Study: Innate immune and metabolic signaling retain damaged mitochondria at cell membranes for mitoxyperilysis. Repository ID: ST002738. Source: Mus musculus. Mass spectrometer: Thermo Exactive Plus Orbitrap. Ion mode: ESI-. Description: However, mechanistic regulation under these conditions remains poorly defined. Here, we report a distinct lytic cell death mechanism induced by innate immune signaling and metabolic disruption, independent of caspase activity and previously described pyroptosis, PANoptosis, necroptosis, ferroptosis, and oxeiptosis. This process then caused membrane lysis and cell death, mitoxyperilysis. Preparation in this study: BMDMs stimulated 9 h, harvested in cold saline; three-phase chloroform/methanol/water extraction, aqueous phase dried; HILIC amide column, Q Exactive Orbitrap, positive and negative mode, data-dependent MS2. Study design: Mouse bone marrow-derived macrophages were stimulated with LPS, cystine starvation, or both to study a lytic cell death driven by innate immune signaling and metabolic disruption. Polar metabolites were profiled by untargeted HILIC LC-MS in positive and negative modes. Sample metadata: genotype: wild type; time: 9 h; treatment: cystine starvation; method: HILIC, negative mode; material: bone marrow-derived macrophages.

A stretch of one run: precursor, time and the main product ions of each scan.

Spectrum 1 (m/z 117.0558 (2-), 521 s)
59.0133:51 73.0291:18 87.0450:15 99.9258:100 117.0558:28

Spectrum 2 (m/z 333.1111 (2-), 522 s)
74.0067:100 91.6326:5 92.1795:4 94.9251:9 96.9222:6 128.0354:43 129.9172:4 151.3233:4 154.1518:4 192.0489:37 229.3438:4 241.0656:8 256.2162:4 320.7325:5

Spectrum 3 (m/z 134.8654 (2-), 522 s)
99.9258:2 134.8655:100

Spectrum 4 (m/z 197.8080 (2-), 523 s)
160.8422:37 162.8393:100 197.8081:72

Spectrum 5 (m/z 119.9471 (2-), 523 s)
61.9879:100 79.9571:5 119.9470:4

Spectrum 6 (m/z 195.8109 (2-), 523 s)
70.9456:14 72.9428:13 76.0286:2 87.9724:2 124.0072:4 152.0025:3 160.8421:100 195.8110:56

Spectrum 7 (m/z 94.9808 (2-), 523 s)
79.9570:28 91.6331:2 94.9808:100

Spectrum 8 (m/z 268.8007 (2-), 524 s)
92.9279:100 94.9250:64 150.8868:5 152.8838:7

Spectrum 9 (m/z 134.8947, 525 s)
99.9258:1 134.8947:100

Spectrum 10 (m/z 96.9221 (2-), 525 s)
81.9529:4 96.9221:100

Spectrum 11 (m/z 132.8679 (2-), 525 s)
75.0084:1 132.8680:100

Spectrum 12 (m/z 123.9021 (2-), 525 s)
79.9570:5 94.9807:2 95.9802:1 95.9841:2 123.9021:100

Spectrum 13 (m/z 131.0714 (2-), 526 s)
59.0133:8 73.0291:100 85.0657:13 87.0450:18 131.0715:59

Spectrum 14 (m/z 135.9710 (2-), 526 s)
68.4281:1 69.0629:1 79.3678:1 80.9649:6 86.5878:1 91.6782:1 100.7920:1 100.9261:1 105.9603:1 106.5719:1 108.0456:1 109.9421:23 123.7625:1 135.9711:100

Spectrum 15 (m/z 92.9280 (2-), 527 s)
92.9280:100

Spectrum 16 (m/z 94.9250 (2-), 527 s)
79.9571:25 91.6334:2 94.9250:100

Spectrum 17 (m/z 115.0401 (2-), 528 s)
69.0342:19 71.0134:16 71.0498:39 97.0295:4 97.9313:3 113.0244:4 115.0401:100

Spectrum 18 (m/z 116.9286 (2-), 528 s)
59.0133:7 73.0291:2 87.0450:1 99.9258:11 116.9286:100

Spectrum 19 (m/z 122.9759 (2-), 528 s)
64.9698:2 79.9571:57 94.9808:51 122.9759:100

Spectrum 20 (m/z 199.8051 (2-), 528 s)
79.9945:3 85.9200:3 92.0219:3 92.9249:3 97.0407:17 97.4801:3 102.9230:3 103.2583:3 138.2160:3 162.8392:83 164.8362:71 166.0620:3 172.2143:3 199.8052:100

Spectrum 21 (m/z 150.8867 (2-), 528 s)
80.9649:5 92.9280:100

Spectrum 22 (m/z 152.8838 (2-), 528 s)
78.9588:3 92.9280:45 94.9251:100 94.9808:52

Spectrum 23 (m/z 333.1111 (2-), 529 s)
71.9910:3 74.0066:100 128.0358:4 171.0601:2 192.0490:29 241.0663:2 255.1146:3 289.0866:3

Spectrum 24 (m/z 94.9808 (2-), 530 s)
79.9571:28 94.9808:100

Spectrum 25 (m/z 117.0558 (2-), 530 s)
59.0133:55 73.0291:13 87.0450:5 99.9258:100 117.0558:30

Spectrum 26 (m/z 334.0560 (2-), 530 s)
74.0066:95 75.0099:11 77.9507:7 109.1190:8 124.0074:100 125.8953:8 127.4115:7 129.9175:7 148.1301:7 160.6729:8 178.4560:6 192.0492:9 193.0527:9 237.0544:7

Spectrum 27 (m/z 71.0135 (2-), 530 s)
53.0026:6 68.9978:2 71.0135:100

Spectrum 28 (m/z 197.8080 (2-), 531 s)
57.6312:9 67.3021:9 91.6320:10 91.6343:9 98.9630:10 112.1851:9 138.0588:9 160.8421:50 162.8392:100 162.8785:9 180.5435:10 197.8079:81 208.2033:9 218.0048:9

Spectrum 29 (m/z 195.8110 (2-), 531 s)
60.7357:4 68.4497:4 78.8029:3 84.9152:3 92.4398:4 96.9602:13 115.8294:3 124.0073:6 152.0023:5 160.8421:100 181.0015:4 187.1558:3 195.8111:64 215.7898:3

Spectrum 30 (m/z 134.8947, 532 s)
99.9258:1 134.8947:100

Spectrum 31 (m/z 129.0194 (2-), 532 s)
85.0293:100 85.0657:3 129.0194:14

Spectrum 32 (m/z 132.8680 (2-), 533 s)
75.0084:3 132.8680:100

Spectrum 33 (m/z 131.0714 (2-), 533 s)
59.0133:46 69.0342:1 71.0498:3 73.0291:42 85.0657:46 87.0450:50 91.6318:1 91.6342:1 101.0609:1 103.0764:1 113.0246:5 113.0608:3 131.0714:100

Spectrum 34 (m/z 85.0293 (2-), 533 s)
53.4967:1 56.4252:1 57.5323:1 59.9606:1 75.5216:1 77.3361:1 80.7258:1 85.0293:100 89.7353:1 91.6330:1 102.6061:1

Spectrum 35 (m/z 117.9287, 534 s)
59.0133:1 60.0167:1 100.9259:11 117.9288:100

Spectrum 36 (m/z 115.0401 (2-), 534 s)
69.0342:13 71.0135:11 71.0498:65 85.0293:1 97.0295:13 97.9313:4 113.0246:3 115.0401:100

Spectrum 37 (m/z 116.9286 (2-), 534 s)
59.0133:4 71.0498:1 73.0291:2 87.0450:1 99.9258:12 116.9286:100

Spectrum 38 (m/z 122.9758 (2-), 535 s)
64.9698:3 79.9571:60 94.9808:52 122.9758:100

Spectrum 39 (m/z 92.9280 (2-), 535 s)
62.3921:1 62.5160:1 70.0699:1 71.9598:1 79.4171:1 83.9685:1 87.1662:1 87.2001:1 90.4357:1 92.9279:100 99.6482:1 101.5238:1 111.7320:1

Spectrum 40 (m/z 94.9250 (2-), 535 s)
67.0298:2 76.9697:8 79.9571:100 94.9250:25

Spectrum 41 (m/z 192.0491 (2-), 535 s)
71.9910:2 74.0067:49 74.0244:100

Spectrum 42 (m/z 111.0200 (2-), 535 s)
67.0184:1 79.9571:4 83.0500:1 111.0200:100

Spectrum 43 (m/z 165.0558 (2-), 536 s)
72.9927:19 91.0552:2 93.0345:6 119.0503:22 121.0296:20 121.0660:4 138.0560:3 147.0453:100 165.0558:50

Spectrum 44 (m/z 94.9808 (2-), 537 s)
67.0297:1 76.9697:4 79.9571:30 94.9808:100

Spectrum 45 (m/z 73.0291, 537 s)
55.0184:2 73.0291:100

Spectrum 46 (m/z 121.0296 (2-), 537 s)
78.3471:1 93.0345:1 121.0296:100

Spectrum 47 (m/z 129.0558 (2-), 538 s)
57.0340:3 59.0133:3 83.0501:2 85.0293:100 85.0657:5 111.0452:6 129.0558:25

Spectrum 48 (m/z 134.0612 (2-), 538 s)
92.0254:4 107.0364:43 134.0612:100

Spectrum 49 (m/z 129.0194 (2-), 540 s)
57.0340:3 59.0133:3 83.0500:3 85.0293:100 85.0657:5 111.0452:5 129.0195:11

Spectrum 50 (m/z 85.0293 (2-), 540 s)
51.1033:1 51.8982:1 57.0339:1 57.4739:1 61.8848:1 63.7008:1 65.3795:1 79.9094:1 85.0293:100 87.6484:1 93.3564:1 103.0664:1

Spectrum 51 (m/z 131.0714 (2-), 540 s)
59.0133:21 71.0498:5 73.0291:11 85.0657:57 87.0450:63 87.0814:2 103.0764:2 113.0246:4 113.0609:9 129.0558:2 131.0715:100

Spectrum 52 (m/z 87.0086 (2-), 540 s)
59.5347:5 66.3634:6 71.6914:5 84.6409:5 87.0086:100 93.0817:6

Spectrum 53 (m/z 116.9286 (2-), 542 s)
59.0133:4 71.0499:1 73.0291:2 87.0450:1 99.9258:12 116.9286:100

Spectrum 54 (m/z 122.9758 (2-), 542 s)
64.9698:2 79.9571:61 94.9808:52 122.9758:100

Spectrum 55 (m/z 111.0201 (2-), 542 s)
67.0185:4 79.9571:3 111.0201:100

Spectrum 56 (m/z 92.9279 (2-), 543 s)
92.9280:100 93.0345:12

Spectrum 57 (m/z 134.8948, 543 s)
99.9258:1 107.0504:1 134.8947:100

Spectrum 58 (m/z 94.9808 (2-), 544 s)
67.0296:1 76.9697:2 79.9571:30 94.9808:100

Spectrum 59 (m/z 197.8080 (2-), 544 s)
160.8422:37 162.8393:100 197.8082:82

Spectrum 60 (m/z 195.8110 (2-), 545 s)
76.0025:2 79.9571:2 160.8421:100 195.8111:65

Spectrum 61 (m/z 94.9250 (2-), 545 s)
67.0297:2 76.9697:4 79.9571:83 94.9250:100

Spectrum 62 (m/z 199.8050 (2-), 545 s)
61.9878:100 73.3976:13 91.6319:20 91.6343:14 97.0407:57 127.0514:16 128.4841:12 144.4100:13 145.2879:13 162.8392:74 164.8362:55 181.4080:18 184.6260:14 199.8051:74

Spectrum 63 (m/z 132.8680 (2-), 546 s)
75.0084:3 132.8680:100

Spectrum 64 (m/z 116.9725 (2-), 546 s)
59.0133:32 71.0498:6 73.0291:18 99.9258:100

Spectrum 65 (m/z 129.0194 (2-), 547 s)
85.0293:100 129.0195:11

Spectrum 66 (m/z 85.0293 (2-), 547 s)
57.0339:1 59.4144:1 62.7933:1 64.0655:1 64.1634:1 67.6898:1 70.5469:1 71.6431:1 72.5539:1 79.3474:1 85.0293:100 87.5960:1 91.6408:1 102.2800:1

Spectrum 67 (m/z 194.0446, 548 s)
73.9868:4 74.0066:12 75.0100:4 76.0025:100 158.8468:12

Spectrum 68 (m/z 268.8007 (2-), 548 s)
92.9279:100 94.9250:68 150.8867:6 152.8839:7

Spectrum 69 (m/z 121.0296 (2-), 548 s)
61.9878:2 92.0266:1 93.0346:1 121.0296:100

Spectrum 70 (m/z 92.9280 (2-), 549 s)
92.9279:100 93.0345:2

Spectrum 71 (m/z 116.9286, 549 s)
59.0133:3 71.0498:1 73.0291:3 99.9258:12 116.9286:100

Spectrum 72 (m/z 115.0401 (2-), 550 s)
69.0341:18 71.0135:17 71.0498:40 85.0294:1 97.0296:5 97.9313:6 113.0244:3 115.0401:100

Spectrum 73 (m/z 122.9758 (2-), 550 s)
64.9698:3 79.9571:61 94.9808:52 122.9759:100

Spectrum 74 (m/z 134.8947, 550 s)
99.9259:1 134.8948:100

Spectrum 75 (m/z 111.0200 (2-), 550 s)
79.9570:3 83.0499:1 111.0201:100 121.1831:1

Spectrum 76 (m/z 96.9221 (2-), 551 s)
59.5159:1 62.6141:1 65.2605:1 68.1034:1 69.0342:1 78.2492:1 78.9587:1 81.1673:1 81.9529:6 88.1948:1 96.9221:100 102.8990:1 111.8929:1

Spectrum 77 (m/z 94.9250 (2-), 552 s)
79.9571:29 91.6333:1 94.9250:100

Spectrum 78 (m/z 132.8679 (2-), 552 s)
75.0084:2 132.8680:100

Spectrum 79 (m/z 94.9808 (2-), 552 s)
67.0297:1 79.9571:30 94.9808:100

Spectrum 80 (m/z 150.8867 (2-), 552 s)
92.9279:100

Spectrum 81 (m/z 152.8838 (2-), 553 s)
78.9587:3 92.9279:45 94.9250:100 94.9808:19

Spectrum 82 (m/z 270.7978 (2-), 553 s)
92.9279:53 94.9250:100 96.9221:17 152.8837:8 154.8810:4

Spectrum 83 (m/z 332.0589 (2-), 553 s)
71.0756:23 71.1985:23 74.0065:100 75.7473:24 88.2580:25 97.5271:28 102.7205:24 111.5621:27 166.3028:26 175.2475:30 177.0194:25 188.3379:27 214.0832:30 245.2159:28

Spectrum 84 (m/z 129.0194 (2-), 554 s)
85.0293:100 129.0194:10

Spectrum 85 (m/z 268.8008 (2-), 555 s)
92.9279:100 94.9250:70 150.8868:5 152.8839:10

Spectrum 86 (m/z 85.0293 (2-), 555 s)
54.9178:1 65.1867:1 69.6535:1 71.6129:1 73.8933:1 78.0865:1 85.0293:100 86.5579:1 91.6320:3 91.6345:2 102.4528:1

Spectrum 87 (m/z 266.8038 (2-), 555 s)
92.9279:100 150.8867:10

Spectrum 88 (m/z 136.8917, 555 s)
79.9572:1 93.0345:6 93.0458:13 99.9259:1 136.8919:100

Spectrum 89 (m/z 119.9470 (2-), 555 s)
61.9878:100 79.9571:4 119.9471:4

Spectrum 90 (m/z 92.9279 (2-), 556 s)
92.9279:100

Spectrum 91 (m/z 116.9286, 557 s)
59.0133:4 73.0291:2 99.9258:11 116.9286:100
